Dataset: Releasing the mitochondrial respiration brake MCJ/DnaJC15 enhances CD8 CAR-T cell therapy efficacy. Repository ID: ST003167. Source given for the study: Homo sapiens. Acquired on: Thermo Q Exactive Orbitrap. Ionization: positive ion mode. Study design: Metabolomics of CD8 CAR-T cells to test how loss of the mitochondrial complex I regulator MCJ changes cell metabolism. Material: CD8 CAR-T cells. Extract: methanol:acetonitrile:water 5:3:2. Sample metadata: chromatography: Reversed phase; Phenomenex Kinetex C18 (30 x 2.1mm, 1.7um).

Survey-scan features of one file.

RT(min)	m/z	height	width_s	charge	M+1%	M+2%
0.22	150.055	6.9e6	2	1	15	9
0.22	418.193	7.1e5	2	1	18	-
0.22	370.839	6.6e5	3	-	-	-
0.22	367.959	2.7e5	1	-	-	-
0.22	102.128	3.0e7	1	1	7	-
0.22	150.057	2.5e7	1	1	3	2
0.22	168.065	8.2e6	1	1	8	-
0.22	158.118	2.7e6	1	-	-	-
0.22	204.123	1.7e6	2	-	-	-
0.22	348.857	1.2e6	3	-	-	-
0.22	262.128	7.8e5	1	-	-	-
0.22	348.070	6.0e5	1	-	-	-
0.22	357.160	5.7e5	2	2	31	-
0.22	268.891	5.2e5	3	-	-	-
0.22	217.129	5.0e5	1	-	-	-
0.22	280.139	4.8e5	1	-	-	-
0.22	122.060	4.1e5	1	-	-	-
0.22	112.050	3.9e5	1	-	-	-
0.22	146.092	3.9e5	1	-	-	-
0.22	250.880	3.5e5	4	-	-	-
0.22	277.175	2.6e5	2	-	-	-
0.23	102.128	3.0e7	1	1	7	-
0.23	123.055	1.1e7	1	1	6	-
0.23	133.032	4.9e6	1	1	5	4
0.23	183.076	2.0e6	1	-	-	-
0.23	104.053	2.0e6	1	-	-	-
0.23	200.103	1.4e6	1	-	-	-
0.23	169.036	9.5e5	1	-	-	-
0.23	308.091	4.4e5	1	-	-	-
0.23	222.085	3.5e5	1	-	-	-
0.23	389.884	2.9e5	4	-	-	-
0.23	155.082	2.5e5	1	-	-	-
0.23	137.046	1.7e7	1	1	5	2
0.23	291.907	1.1e6	12	-	-	-
0.24	130.050	2.5e7	2	1	6	1
0.24	202.180	2.8e6	1	-	-	-
0.24	148.043	8.6e5	2	-	-	-
0.24	152.032	7.6e5	1	-	-	-
0.24	259.092	5.2e5	1	-	-	-
0.24	379.923	5.1e5	1	-	-	-
0.24	229.155	5.0e5	1	-	-	-
0.24	166.053	3.7e5	2	-	-	-
0.24	156.077	3.5e5	1	-	-	-
0.24	281.946	3.4e5	1	-	-	-
0.24	152.071	3.1e5	1	-	-	-
0.24	215.016	2.3e5	1	-	-	-
0.25	266.113	2.0e6	1	-	-	-
0.25	84.044	1.2e6	2	-	-	-
0.25	260.124	1.1e6	1	-	-	-
0.25	204.134	9.6e5	1	-	-	-
0.25	153.041	8.6e5	1	-	-	-
0.25	121.040	3.1e5	1	-	-	-
0.26	182.081	3.6e7	1	1	10	-
0.26	165.055	1.4e7	1	1	9	-
0.26	136.076	9.7e6	1	1	9	-
0.26	123.044	2.3e6	1	-	-	-
0.26	147.044	2.2e6	1	1	12	-
0.26	119.049	1.9e6	1	-	-	-
0.26	204.063	1.6e6	1	-	-	-
0.26	431.954	6.5e5	1	-	-	-
0.26	290.123	5.8e5	1	-	-	-
0.26	118.065	5.1e5	1	-	-	-
0.26	333.977	4.3e5	1	-	-	-
0.26	453.936	3.0e5	1	-	-	-
0.26	226.045	2.8e5	1	-	-	-
0.26	271.977	2.8e5	1	-	-	-
0.26	91.054	2.7e5	1	-	-	-
0.26	95.049	2.7e5	1	-	-	-
0.26	198.087	6.6e6	1	-	-	-
0.26	297.057	4.3e6	1	1	9	8
0.26	138.066	6.1e5	1	-	-	-
0.26	180.077	5.3e5	1	-	-	-
0.26	319.039	4.6e5	1	-	-	-
0.27	132.102	7.4e7	1	1	7	-
0.27	86.096	2.4e7	1	1	6	-
0.27	276.144	1.3e6	1	1	10	-
0.27	381.975	1.1e6	1	1	7	-
0.27	283.998	9.3e5	1	-	-	-
0.27	294.154	8.5e5	1	1	12	-
0.27	154.084	5.3e5	1	-	-	-
0.27	353.092	4.8e5	1	-	-	-
0.27	415.092	4.7e5	1	-	-	-
0.27	403.957	4.7e5	1	-	-	-
0.27	263.024	2.8e5	2	-	-	-
0.27	221.998	2.5e5	1	-	-	-
0.27	366.003	2.4e5	1	-	-	-
0.28	218.139	1.6e6	1	-	-	-
0.29	149.023	6.2e6	23	1	9	-
0.29	160.076	8.2e5	1	-	-	-
0.29	151.097	4.9e5	2	-	-	-
0.29	173.078	4.1e5	2	-	-	-
0.29	170.096	2.6e5	31	1	17	31
0.29	193.930	9.0e5	19	-	-	-
0.29	151.061	5.0e5	2	-	-	-
0.29	229.907	4.2e5	12	-	-	-
0.29	211.941	3.9e5	13	-	-	-
0.30	332.933	4.2e5	9	-	-	-
0.30	127.050	3.2e5	1	-	-	-
0.31	166.086	8.0e7	1	1	10	-
0.31	120.081	5.0e7	1	1	9	-
0.31	103.054	2.5e6	1	-	-	-
0.31	118.065	2.3e6	1	-	-	-
0.31	149.060	1.8e6	1	-	-	-
0.31	131.049	1.2e6	1	-	-	-
0.31	188.068	9.9e5	1	-	-	-
0.31	317.982	7.9e5	1	-	-	-
0.31	255.982	7.7e5	1	-	-	-
0.31	137.046	6.0e5	1	-	-	-
0.31	415.959	5.8e5	1	-	-	-
0.31	190.086	4.6e5	1	-	-	-
0.31	107.049	4.4e5	1	-	-	-
0.31	310.128	4.3e5	1	-	-	-
0.31	210.050	4.0e5	1	-	-	-
0.31	302.010	3.9e5	1	-	-	-
0.31	328.139	3.1e5	1	-	-	-
0.31	267.097	3.0e5	1	-	-	-
0.31	266.011	2.9e5	1	-	-	-
0.31	167.083	2.8e5	1	-	-	-
0.31	251.077	2.6e5	1	-	-	-
0.31	437.941	2.5e5	1	-	-	-
0.31	250.039	2.4e5	1	-	-	-
0.32	195.123	2.6e6	2	1	8	-
0.32	240.180	3.9e5	1	-	-	-
0.32	467.695	1.0e6	1	2	41	-
0.32	100.076	7.7e5	3	-	-	-
0.32	329.029	6.2e5	1	-	-	-
0.32	217.105	5.9e5	2	-	-	-
0.32	312.132	3.6e5	2	3	52	-
0.33	220.118	2.3e7	1	1	10	1
0.33	202.107	2.4e6	1	1	9	-
0.33	242.100	1.9e6	1	-	-	-
0.33	184.097	1.3e6	1	1	10	-
0.33	458.689	6.2e5	1	2	35	-
0.34	302.196	3.4e6	2	1	16	-
0.35	234.956	1.6e6	16	-	-	-
0.35	232.154	9.1e5	2	-	-	-
0.35	218.984	6.5e5	15	-	-	-
0.35	157.084	5.0e5	2	-	-	-
0.35	263.103	3.5e5	2	1	16	-
0.35	144.982	3.1e5	4	-	-	-
0.37	239.149	9.6e5	2	-	-	-
0.37	243.183	5.9e5	2	2	27	-
0.38	172.956	1.2e6	17	-	-	-
0.40	188.071	2.1e7	1	1	12	-
0.40	205.097	9.9e6	1	1	12	-
0.40	146.060	2.5e6	1	1	10	-
0.40	144.081	2.1e6	1	1	9	-
0.40	118.065	1.7e6	1	1	8	-
0.40	227.079	1.1e6	1	1	12	-
0.40	170.060	9.3e5	1	1	10	-
0.40	159.092	7.6e5	1	-	-	-
0.40	132.081	2.9e5	1	-	-	-
0.40	294.993	2.8e5	1	-	-	-
0.40	356.993	2.7e5	1	-	-	-
0.40	117.057	2.5e5	1	-	-	-
0.40	143.073	2.4e5	1	-	-	-
0.40	249.061	2.3e5	1	-	-	-
0.40	335.106	1.6e7	1	1	18	4
0.41	174.954	3.9e5	17	1	8	-
0.46	114.091	5.5e6	2	1	6	-
0.46	295.094	3.9e5	2	1	14	-
0.46	442.147	3.7e5	2	1	23	-
0.47	283.175	4.4e5	2	-	-	-
0.47	300.202	2.7e5	2	-	-	-
0.48	227.175	2.3e5	2	-	-	-
0.49	159.969	3.7e5	12	-	-	-
0.50	678.291	7.5e5	1	-	-	-
0.50	163.133	3.4e5	20	1	9	-
0.50	151.035	3.3e5	14	1	10	-
0.50	251.103	2.9e5	2	-	-	-
0.51	130.159	2.4e6	2	-	-	-
0.51	125.986	4.7e5	16	-	-	-
0.51	316.212	2.2e6	1	-	-	-
0.51	344.228	8.9e5	1	-	-	-
0.51	327.201	5.7e5	1	-	-	-
0.52	141.959	9.8e5	12	-	-	-
0.52	246.170	5.0e5	2	1	12	-
0.52	300.199	3.7e5	1	-	-	-
0.52	279.159	2.5e6	22	1	19	-
0.52	388.254	1.3e6	1	-	-	-
0.52	324.217	9.9e5	15	1	19	-
0.52	263.102	9.8e5	1	-	-	-
0.52	178.086	8.6e5	2	-	-	-
0.52	377.145	7.1e5	1	-	-	-
0.52	301.141	6.1e5	14	-	-	-
0.52	444.125	6.0e5	1	-	-	-
0.52	215.125	5.3e5	2	-	-	-
0.52	391.284	4.5e5	16	1	27	-
0.52	403.232	4.2e5	1	-	-	-
0.52	436.342	3.0e5	15	1	36	-
0.52	212.143	2.5e5	32	1	21	-
0.53	335.106	3.0e8	1	1	19	4
0.53	357.088	1.6e7	1	1	18	4
0.53	476.306	2.6e6	1	1	24	-
0.53	435.031	2.0e6	1	1	23	-
0.53	432.280	1.9e6	1	1	19	-
0.53	379.070	1.1e6	1	1	20	-
0.53	560.327	9.4e5	1	-	-	-
0.53	353.116	8.0e5	1	-	-	-
0.53	419.058	6.5e5	1	-	-	-
